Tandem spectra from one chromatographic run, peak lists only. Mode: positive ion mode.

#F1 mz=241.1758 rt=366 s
mz,intensity
81.0304,999
82.0311,71
99.0386,73
139.0741,169
142.0529,178
153.0853,242
168.1113,59
183.1316,288
190.9633,56
205.0318,68
211.1304,73
227.0336,100
235.0330,61
241.1748,235

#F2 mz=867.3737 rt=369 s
mz,intensity
195.0429,72
213.1061,78
273.0884,80
359.0732,70
437.1922,214
438.1965,78
453.1640,999
454.1708,289
454.7562,86
455.1724,254
456.1201,75
484.5410,78
576.1089,86
705.4442,70

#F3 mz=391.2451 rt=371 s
mz,intensity
123.1092,50
150.0988,54
177.0491,47
328.0897,54
331.0810,67
340.2075,43
341.0727,83
342.0697,98
355.0817,64
356.0936,59
359.0782,213
374.0927,116
389.1213,509
391.2443,999

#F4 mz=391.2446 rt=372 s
mz,intensity
246.0732,76
285.0683,131
288.0455,71
295.9847,91
313.0857,76
316.0522,94
328.0878,109
331.0804,116
341.0548,99
345.2029,73
356.0864,230
359.0792,329
389.1218,999
391.2429,688

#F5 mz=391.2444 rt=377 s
mz,intensity
147.0776,24
225.9754,24
271.2715,24
302.0359,26
303.1084,24
316.0505,40
328.0856,43
336.1658,28
341.0683,45
356.0774,53
359.0744,153
374.1096,28
389.1175,386
391.2443,999

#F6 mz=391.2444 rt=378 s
mz,intensity
213.0169,39
218.2193,31
293.0062,34
310.0490,31
313.0737,52
331.0839,93
341.0612,42
346.6563,30
352.6667,40
359.0735,83
360.1004,44
374.0933,54
389.1216,434
391.2471,999

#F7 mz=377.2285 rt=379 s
mz,intensity
229.0780,34
237.0308,35
259.1372,52
281.0724,41
286.0900,34
319.1659,38
329.2216,38
347.0957,37
349.2468,40
354.0135,46
371.0837,43
375.0994,113
375.2095,121
377.2295,999

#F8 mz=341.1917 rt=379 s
mz,intensity
177.0082,102
223.1040,133
223.1297,999
224.1309,280
233.1399,99
256.8969,48
271.0402,112
275.1829,102
285.0699,65
313.0764,55
315.0308,61
339.1239,102
339.2002,58
341.1927,55

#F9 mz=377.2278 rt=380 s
mz,intensity
149.0601,67
171.0838,98
215.1726,70
243.0208,67
251.0804,70
286.0742,77
303.0647,110
306.0284,67
317.0616,89
327.8979,95
363.1056,126
375.1078,362
375.1986,101
377.2302,999

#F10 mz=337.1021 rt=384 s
mz,intensity
198.9838,620
237.1814,310
244.9896,362
245.9586,723
268.0383,293
271.0840,344
281.0141,310
291.1935,396
293.2236,465
305.2061,379
318.0744,327
325.2081,327
335.1728,551
335.2278,999

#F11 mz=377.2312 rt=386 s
mz,intensity
95.0855,66
149.0075,91
193.0779,55
257.0573,69
266.0764,80
284.0642,66
311.9447,44
314.1576,55
320.2580,75
326.0435,36
359.1689,66
375.0956,66
375.1314,41
377.2276,999

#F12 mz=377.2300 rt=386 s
mz,intensity
130.9976,109
213.1431,127
219.1312,117
259.0295,71
277.9801,92
283.0732,85
284.0471,81
302.0418,71
314.0763,141
333.9684,85
345.0589,85
375.1081,328
375.2212,81
377.2307,999

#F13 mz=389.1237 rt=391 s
mz,intensity
148.9420,97
173.0936,101
205.0284,105
218.9932,126
269.0768,134
275.8572,118
313.0867,101
327.0525,105
331.0789,105
356.0855,185
359.0864,113
360.0752,176
387.2517,109
389.1231,999

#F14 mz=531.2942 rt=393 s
mz,intensity
173.0761,46
203.1632,48
214.1265,52
218.1912,59
315.1750,53
384.1002,48
407.1224,53
430.0965,44
462.2269,50
517.3026,52
519.9875,53
528.4197,87
529.3318,108
531.2917,999

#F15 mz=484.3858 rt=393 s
mz,intensity
101.0923,157
117.0909,952
175.1325,290
217.1776,153
221.1411,165
233.1760,447
309.2357,153
414.9583,118
467.3526,372
468.3702,172
469.3606,118
474.2025,129
481.2785,118
484.3818,999

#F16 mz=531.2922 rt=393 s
mz,intensity
82.0706,72
89.0560,74
100.0476,60
121.0618,124
247.1283,72
277.2176,72
303.1523,124
405.4236,88
418.8912,76
444.9280,86
515.3619,167
529.2683,88
529.4174,69
531.2908,999

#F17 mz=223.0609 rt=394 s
mz,intensity
75.0237,252
93.0698,189
107.0477,263
123.9717,221
139.1182,284
158.0171,379
183.0642,337
207.0373,410
209.0067,484
211.9982,179
215.9797,116
223.0638,999

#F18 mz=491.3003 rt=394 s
mz,intensity
89.0583,44
91.0746,50
120.0909,46
147.0496,64
334.0040,50
434.5105,53
441.2791,51
444.1485,48
471.3372,64
472.3477,53
473.2814,89
478.8132,46
489.3409,999
489.7196,48

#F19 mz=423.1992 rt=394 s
mz,intensity
195.1227,117
199.1204,97
201.9716,89
210.0796,113
247.0882,89
250.9614,85
285.1078,72
375.1410,117
380.9982,89
387.1221,77
402.8762,85
404.2469,109
421.2024,193
423.1990,999

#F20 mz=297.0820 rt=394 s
mz,intensity
91.0568,189
198.9655,162
207.0296,239
225.0388,765
226.0395,171
227.0216,180
229.0207,230
248.9923,211
265.0137,288
265.0350,198
266.9948,999
281.0478,612
283.0287,990
284.0302,428

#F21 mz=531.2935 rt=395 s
mz,intensity
103.0726,62
133.0866,79
235.1880,65
247.1285,128
322.9734,62
339.0563,60
341.1295,60
437.4508,87
459.7189,95
493.0241,62
508.7921,65
515.3698,128
528.0164,68
531.2960,999

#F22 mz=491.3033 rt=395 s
mz,intensity
160.0723,143
205.1148,143
221.0397,129
302.0452,139
315.0927,177
334.0626,177
375.0123,129
400.0510,225
413.1490,143
440.4858,143
471.3426,148
472.3448,148
474.2816,158
489.3410,999

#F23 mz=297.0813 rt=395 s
mz,intensity
209.0057,173
225.0387,555
227.0204,164
247.0177,102
248.9928,109
265.0188,262
266.9967,684
267.9977,182
268.9976,133
281.0526,389
283.0288,999
284.0322,306
285.0210,178
297.0785,107

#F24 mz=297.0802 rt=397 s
mz,intensity
207.0342,125
225.0405,799
226.0388,201
227.0195,167
228.9956,222
232.0815,138
250.9755,130
260.8759,125
265.0228,226
266.9983,794
281.0529,456
283.0308,999
284.0318,284
285.0255,117

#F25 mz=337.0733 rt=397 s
mz,intensity
107.0823,44
113.0519,24
123.1163,18
165.0489,34
169.0160,23
217.0737,21
223.1317,26
224.0612,24
225.0625,32
236.0053,30
300.0765,41
301.0703,33
317.0705,23
337.0705,999

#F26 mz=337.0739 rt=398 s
mz,intensity
130.9969,71
176.9368,109
184.9838,112
219.0526,82
229.1158,75
245.0526,101
273.1837,191
279.0071,105
279.9969,71
292.0117,82
300.1051,75
316.1462,101
319.2172,146
337.0702,999

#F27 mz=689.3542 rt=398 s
mz,intensity
81.0710,105
131.0677,82
219.1777,116
243.0845,206
328.8888,90
353.6709,127
418.8135,97
432.8689,90
465.2082,206
489.2938,135
541.6226,123
562.2109,86
607.6970,90
689.3471,999

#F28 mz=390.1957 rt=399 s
mz,intensity
209.1501,306
225.0898,341
243.0870,386
276.1199,409
285.1013,999
291.1521,329
303.1346,397
328.0935,511
333.1655,534
337.2902,318
347.1671,352
359.0773,522
381.1868,942
381.6901,556

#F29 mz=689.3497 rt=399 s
mz,intensity
84.0504,62
129.0155,62
135.1186,84
147.1205,79
205.0858,96
243.0939,67
276.1385,62
299.1126,74
355.2242,62
465.2063,280
466.2150,172
466.6783,72
620.5511,89
689.3522,999

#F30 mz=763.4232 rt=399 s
mz,intensity
331.0918,97
334.2428,194
339.0873,142
350.1868,94
368.0896,101
372.7984,108
439.1833,111
522.1789,156
551.1656,104
562.5319,135
743.2483,108
761.2457,160
761.4268,132
763.4235,999

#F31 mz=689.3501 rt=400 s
mz,intensity
277.2138,166
314.2857,85
330.9056,68
353.6527,78
407.1219,78
465.2018,227
466.6562,75
488.3026,78
605.6823,81
616.8280,68
619.0262,64
686.2936,64
686.3907,91
689.3453,999

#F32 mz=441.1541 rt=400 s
mz,intensity
109.0986,110
154.0282,165
163.0741,110
163.1465,175
179.0344,125
255.0672,115
286.0909,115
287.0476,125
343.0753,764
344.0876,999
354.8724,130
371.0592,160
384.8664,115
438.1967,335

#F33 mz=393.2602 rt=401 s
mz,intensity
85.0339,51
89.0570,82
143.0866,42
167.0338,57
179.0452,51
218.1314,49
246.1589,71
257.0220,51
267.2372,44
333.0081,51
350.9424,44
382.9935,49
391.1969,49
393.2610,999

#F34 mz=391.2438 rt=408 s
mz,intensity
80.0598,97
155.0326,86
167.0235,93
170.0425,104
210.1246,86
270.0564,86
285.0992,86
331.0597,86
356.0867,180
359.0688,169
389.1213,654
389.2076,101
389.6902,101
391.2435,999

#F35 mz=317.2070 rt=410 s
mz,intensity
157.1477,60
163.0744,65
167.1048,68
194.0471,81
195.0549,119
225.0404,117
241.1422,125
245.1312,68
268.1315,73
269.1315,109
278.1107,98
299.0529,95
300.1746,71
317.2069,999

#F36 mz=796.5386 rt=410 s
mz,intensity
87.0421,112
89.0612,223
133.0864,177
165.0813,81
177.1089,99
208.0770,127
262.9542,102
276.0376,84
331.1641,81
477.2307,96
525.6566,84
596.2548,99
780.5111,115
796.5426,999

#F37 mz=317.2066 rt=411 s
mz,intensity
105.0316,79
106.0347,104
107.0832,101
137.0591,72
202.1091,75
225.0408,144
228.0312,93
256.2707,75
257.1412,97
269.1296,119
271.1584,86
275.1650,79
280.0124,93
317.2066,999

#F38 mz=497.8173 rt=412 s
mz,intensity
89.0573,298
133.0842,999
166.0874,217
175.0940,230
177.1091,446
276.1583,276
305.1558,247
315.2182,259
345.7421,213
359.2386,234
415.2469,238
422.2501,217
481.2528,298
489.3143,208

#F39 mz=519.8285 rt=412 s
mz,intensity
89.0579,574
102.0656,273
133.0836,443
177.1118,999
188.1026,220
210.1154,242
237.1288,215
259.2026,260
276.1524,224
283.1715,246
349.1923,309
498.4866,443
511.3200,327
517.2762,229

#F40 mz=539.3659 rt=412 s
mz,intensity
89.0603,265
133.0842,353
147.0813,280
177.1181,157
221.1385,335
254.1418,475
298.1716,230
348.2129,210
371.2281,220
477.2642,164
498.4961,433
525.2781,210
527.2531,168
537.3309,999

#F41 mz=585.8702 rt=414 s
mz,intensity
89.0571,526
133.0827,999
147.0787,394
155.1015,350
210.1149,403
221.1345,491
317.6996,447
393.2199,324
481.2611,394
520.3297,350
569.3132,324
575.3795,394
577.3562,386
583.3881,657

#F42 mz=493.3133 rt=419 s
mz,intensity
175.0379,114
177.1076,106
230.9088,102
266.0757,186
267.1559,97
274.1027,102
321.2617,148
323.0800,114
360.8604,102
403.2352,114
474.2516,106
491.3034,106
491.7983,127
493.3139,999

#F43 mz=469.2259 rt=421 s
mz,intensity
241.1579,82
243.1545,82
263.0957,77
281.1021,195
299.1126,171
304.1899,85
317.1355,80
322.1184,312
330.9832,82
350.8896,74
351.1801,77
460.2230,999
460.7275,586
469.2218,159

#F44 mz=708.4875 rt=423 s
mz,intensity
89.0565,153
117.0892,117
120.0583,112
153.0847,122
165.0965,108
233.1912,108
253.1426,144
325.1227,166
367.2274,144
398.2481,103
575.0583,135
691.4674,261
692.4895,220
708.4905,999

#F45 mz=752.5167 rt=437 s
mz,intensity
89.0585,166
133.0843,153
149.0889,157
165.0817,116
165.1156,116
167.1039,130
326.2271,130
336.3510,120
340.0823,213
364.9600,116
735.4941,217
749.5138,153
750.5028,176
752.5214,999

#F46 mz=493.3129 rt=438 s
mz,intensity
85.0256,55
159.0692,66
184.0709,66
301.0756,77
315.9666,53
315.9944,55
326.9324,77
360.2583,53
398.1456,77
407.1225,60
430.7625,57
441.0814,62
491.2985,57
493.3106,999

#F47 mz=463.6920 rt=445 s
mz,intensity
130.0503,999
131.0494,303
177.0313,674
243.0415,265
296.1227,242
297.1260,333
329.6883,242
335.2620,613
426.1702,537
426.6797,583
431.2537,250
455.1644,310
455.2030,333
455.6880,817

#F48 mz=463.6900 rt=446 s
mz,intensity
84.0439,288
130.0502,454
177.0352,232
221.1416,363
252.0969,257
274.0971,207
336.2739,252
369.6538,202
416.6624,328
426.1816,414
432.1707,262
433.6808,232
455.6792,232
463.6903,999

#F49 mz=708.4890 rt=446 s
mz,intensity
87.0421,77
121.0651,169
133.0847,94
165.0923,72
167.0996,72
207.1125,82
233.1874,194
279.1118,80
469.2078,70
500.2109,72
606.6467,119
618.1656,72
692.4666,87
708.4977,999

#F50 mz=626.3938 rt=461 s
mz,intensity
127.0326,20
199.0908,38
243.1142,18
271.1523,18
287.1407,36
347.1559,28
375.2016,43
391.1863,24
553.3036,19
623.1204,20
623.2518,68
623.4510,34
626.3945,999

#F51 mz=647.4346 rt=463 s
mz,intensity
89.0593,746
121.0642,528
133.0843,475
147.0754,200
149.0923,213
163.1085,209
165.0833,253
167.1045,240
177.1069,324
233.1870,653
247.2107,195
277.2141,764
535.3010,231
647.4261,999

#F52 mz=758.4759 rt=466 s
mz,intensity
127.0348,52
243.1196,62
246.1013,33
259.2058,34
523.2783,39
540.3859,33
551.1741,28
551.3163,42
558.3932,36
685.3809,52
686.3864,49
754.5203,65
755.5266,61
758.4760,999

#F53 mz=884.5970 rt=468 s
mz,intensity
87.0410,94
89.0605,111
133.0831,208
149.1111,64
163.1092,89
177.1309,68
233.1900,138
277.2120,70
287.1524,64
407.2154,64
427.2567,81
545.3791,66
818.4189,64
884.5928,999

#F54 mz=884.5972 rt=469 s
mz,intensity
122.0659,65
131.0802,90
133.0734,85
147.0735,73
153.0896,78
233.1867,90
322.2560,88
349.2356,68
463.2577,85
464.8732,78
507.2773,78
555.7829,83
867.5635,125
884.5953,999

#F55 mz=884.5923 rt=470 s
mz,intensity
88.0468,74
89.0581,170
165.0881,113
178.1163,76
229.1539,74
233.1912,183
247.1854,72
296.1818,76
411.3273,76
423.2085,74
843.0028,72
867.5742,170
868.5891,99
884.5872,999

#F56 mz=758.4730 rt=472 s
mz,intensity
159.1113,40
195.0647,44
229.1057,40
243.1201,52
259.1173,51
262.1046,40
271.1517,45
287.1444,53
331.1693,41
421.2391,41
523.2645,54
754.5185,70
755.5315,67
758.4745,999

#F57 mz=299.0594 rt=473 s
mz,intensity
137.0584,50
146.0607,123
157.0995,71
183.1275,63
196.0805,73
227.0146,55
228.1515,73
244.0148,52
266.9941,94
267.8264,87
267.9908,39
283.0324,79
283.1765,73
299.0594,999

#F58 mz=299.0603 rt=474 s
mz,intensity
126.0410,130
149.1314,79
163.0077,122
174.9716,98
187.1518,79
219.0113,90
223.1490,75
225.0412,79
234.8764,90
250.1182,87
280.9769,90
281.0466,87
283.0274,283
299.0594,999

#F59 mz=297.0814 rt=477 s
mz,intensity
103.0337,687
202.9966,479
225.0403,708
232.9316,562
265.0136,458
267.0030,999
268.0012,895
271.0348,603
277.1505,500
281.0471,583
282.2846,500
283.0418,728
285.0231,603
295.2060,437

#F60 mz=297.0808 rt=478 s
mz,intensity
131.0805,204
161.0151,185
210.0127,344
223.0215,216
224.0299,235
225.0408,776
241.0388,165
255.0891,216
260.0480,204
266.9958,999
281.0504,452
282.0459,255
283.0226,420
284.0404,185

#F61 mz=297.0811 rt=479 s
mz,intensity
142.9441,619
164.9592,420
175.0269,400
176.9343,380
200.8741,480
200.9425,400
225.0396,639
246.0138,480
250.1118,999
266.9987,639
279.2412,559
281.1105,899
283.1745,420
284.0349,500

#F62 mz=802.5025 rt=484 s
mz,intensity
121.0655,50
187.1298,45
216.0950,51
234.1957,70
303.1389,95
359.8515,53
404.1948,45
609.2636,48
710.9647,51
729.4038,45
798.5056,50
798.5521,110
800.3286,45
802.5045,999

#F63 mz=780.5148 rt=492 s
mz,intensity
89.0631,95
133.0921,127
175.0947,133
211.1254,127
233.1887,251
234.1911,89
246.1139,103
277.2136,260
347.6844,98
353.2554,112
661.3331,98
714.4567,112
778.4517,109
780.5124,999

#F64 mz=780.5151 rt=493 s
mz,intensity
133.0834,376
150.0675,208
175.1106,236
177.1112,459
221.1370,328
224.9719,145
244.9994,145
277.2236,314
319.2324,145
446.8716,169
657.8015,145
691.2855,164
694.0046,208
780.5192,999

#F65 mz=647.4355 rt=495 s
mz,intensity
121.0644,329
165.0885,303
177.1086,419
233.1939,735
234.1918,322
275.2423,206
277.2179,354
307.1739,342
321.2461,393
365.2053,239
371.2270,200
421.9033,200
535.3122,258
647.4424,999

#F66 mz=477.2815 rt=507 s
mz,intensity
165.0910,80
305.1648,58
317.2106,47
397.1637,47
411.2210,56
431.1239,45
432.2423,47
466.6505,64
467.3224,47
473.3433,63
474.3459,999
475.2775,67
475.3515,271
477.2789,659

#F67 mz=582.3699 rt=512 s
mz,intensity
172.0561,26
243.1161,51
247.1076,44
315.1739,46
329.1630,44
331.1682,41
367.7615,35
391.1387,29
424.9308,27
542.2910,45
562.4129,47
577.2776,27
579.4232,69
582.3681,999

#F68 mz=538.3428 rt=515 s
mz,intensity
127.0372,35
133.0842,49
199.0905,64
225.0225,39
230.1538,39
265.1579,36
380.0163,41
465.2518,39
471.1664,37
518.4285,40
533.3413,62
535.3603,62
535.7983,57
538.3414,999

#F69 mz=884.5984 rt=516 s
mz,intensity
133.0770,89
166.0947,98
177.1147,83
233.1940,112
259.2024,109
277.2132,199
334.0709,83
339.2944,89
567.1641,83
571.0066,92
733.3627,89
789.6900,81
827.3863,83
884.6042,999

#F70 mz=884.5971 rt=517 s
mz,intensity
93.0714,126
118.0937,90
133.0872,255
233.2710,101
234.1873,86
297.1709,83
309.1992,101
457.7856,86
514.7637,83
524.2621,83
677.6510,97
747.5179,97
815.5215,108
884.5996,999

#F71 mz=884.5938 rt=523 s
mz,intensity
119.0865,93
133.0842,129
147.0896,102
157.0504,96
163.1109,104
165.0901,99
233.1879,121
277.2165,165
314.2867,102
321.2346,118
421.1246,82
572.7123,80
867.5771,145
884.6024,999

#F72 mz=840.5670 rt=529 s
mz,intensity
89.0610,94
115.0543,41
121.0620,40
131.0661,46
133.0850,142
147.0823,68
177.1147,54
233.1879,72
234.1861,41
277.2075,59
309.1896,37
823.5446,122
824.5345,84
840.5674,999

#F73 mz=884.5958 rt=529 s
mz,intensity
121.0646,87
143.0808,81
177.1169,119
203.0718,64
233.1907,154
258.8545,73
363.1810,110
485.3382,87
517.2704,78
589.7451,96
611.3429,67
627.4722,67
798.8056,73
884.5911,999

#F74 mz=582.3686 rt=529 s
mz,intensity
418.1739,48
419.1904,71
433.1920,41
447.2195,124
448.2201,49
489.2642,41
535.2695,999
536.2723,460
537.2766,105
582.3695,390

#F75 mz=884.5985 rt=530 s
mz,intensity
133.0880,174
134.0964,94
191.1007,101
228.1402,87
233.1872,233
277.2186,87
278.2251,108
343.2057,111
350.2542,104
351.1706,101
817.1175,97
867.5844,202
869.5802,205
884.5941,999

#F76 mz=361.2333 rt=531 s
mz,intensity
147.0384,36
233.1379,55
249.1865,39
261.1045,46
269.1382,65
270.9156,63
274.9835,68
283.1758,68
286.8842,84
296.8471,31
341.2048,121
359.2252,512
359.2668,46
361.2315,999

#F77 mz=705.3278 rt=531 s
mz,intensity
89.0571,132
121.0636,99
133.0867,199
147.0806,82
233.1877,340
277.2144,278
447.2103,84
475.2054,174
476.2175,118
535.2283,162
608.2615,999
609.2663,270
691.4615,349
692.4652,117

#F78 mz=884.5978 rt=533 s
mz,intensity
84.0480,124
89.0563,238
90.9784,171
93.0695,133
122.0685,205
133.0863,371
179.1132,162
277.2174,128
288.1441,152
487.2054,166
683.2999,138
752.8289,171
867.5689,147
884.5979,999

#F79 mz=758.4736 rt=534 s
mz,intensity
100.9551,50
155.0752,52
172.0669,52
216.0975,50
243.1104,53
259.1125,73
361.1133,47
391.1952,70
526.8517,58
685.3849,53
754.4929,68
754.5289,55
755.5221,111
758.4795,999

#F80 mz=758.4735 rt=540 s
mz,intensity
89.0555,44
118.1002,37
127.0342,44
155.0706,33
165.0525,41
243.1202,65
508.2755,45
567.6279,33
645.3394,33
685.3853,33
754.5256,86
755.5182,41
756.5239,46
758.4723,999

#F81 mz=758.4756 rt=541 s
mz,intensity
132.1045,24
227.1230,33
287.1439,41
290.9350,24
456.7594,35
492.2108,39
523.2747,31
657.2131,28
685.3657,24
710.1169,25
754.5047,35
755.2289,34
755.5415,45
758.4772,999

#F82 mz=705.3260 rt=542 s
mz,intensity
89.0581,248
121.0575,238
133.0833,566
147.0774,189
165.0904,248
177.1117,259
233.1895,915
277.2151,611
278.2158,283
475.2048,227
608.2576,789
609.2746,506
691.4593,999
692.4623,161

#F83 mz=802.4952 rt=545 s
mz,intensity
215.1394,40
243.1287,48
271.1562,49
286.9576,38
323.2532,40
468.8087,48
523.2784,41
567.2969,51
626.3542,40
778.8878,46
798.5437,172
799.5492,43
800.6033,52
802.4982,999

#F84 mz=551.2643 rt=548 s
mz,intensity
102.0702,35
409.2365,45
419.1766,40
420.1859,42
421.2359,44
435.2167,65
461.2359,52
463.2151,57
495.2778,54
522.2571,50
533.2482,68
534.2568,56
549.2522,284
551.2640,999

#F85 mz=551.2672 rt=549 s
mz,intensity
419.2225,81
420.2233,54
421.2417,73
433.2014,93
447.2162,60
461.1913,54
521.2582,136
549.2495,999
551.2668,362

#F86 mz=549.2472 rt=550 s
mz,intensity
177.1065,84
248.9866,68
405.2022,100
420.2420,130
421.2385,86
433.1876,72
434.1711,66
448.2295,76
461.1965,122
463.5327,74
477.2638,88
521.2532,166
522.2602,180
549.2474,999

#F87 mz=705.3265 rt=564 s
mz,intensity
89.0607,169
133.0858,160
147.0769,82
177.1080,75
233.1885,192
277.2136,202
447.2143,89
475.2081,183
535.2296,108
549.2512,190
608.2638,999
609.2668,710
610.2740,116
691.4629,348

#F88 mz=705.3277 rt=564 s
mz,intensity
89.0597,242
121.0632,96
133.0844,293
165.0860,157
177.1119,132
221.1283,86
233.1888,275
277.2159,307
475.2130,176
535.2328,134
608.2682,999
609.2717,503
610.2706,114
691.4561,285

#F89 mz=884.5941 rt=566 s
mz,intensity
117.0324,75
121.0631,73
133.0872,175
163.1102,58
165.0896,69
209.1207,73
233.1922,114
485.3050,64
673.4999,66
688.7471,58
867.5562,91
868.5839,58
882.6149,83
884.5964,999

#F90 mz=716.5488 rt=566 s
mz,intensity
713.4441,999
714.4478,426
716.5499,102

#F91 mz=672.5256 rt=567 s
mz,intensity
89.0585,42
669.4177,999
670.4208,374
672.5217,158

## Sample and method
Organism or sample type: Citrus sinensis
Instrument: maXis 4G
Study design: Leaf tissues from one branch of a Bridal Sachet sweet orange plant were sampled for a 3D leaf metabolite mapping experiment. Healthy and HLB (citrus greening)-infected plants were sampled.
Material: leaf
Extract: ethanol (100%)
Study: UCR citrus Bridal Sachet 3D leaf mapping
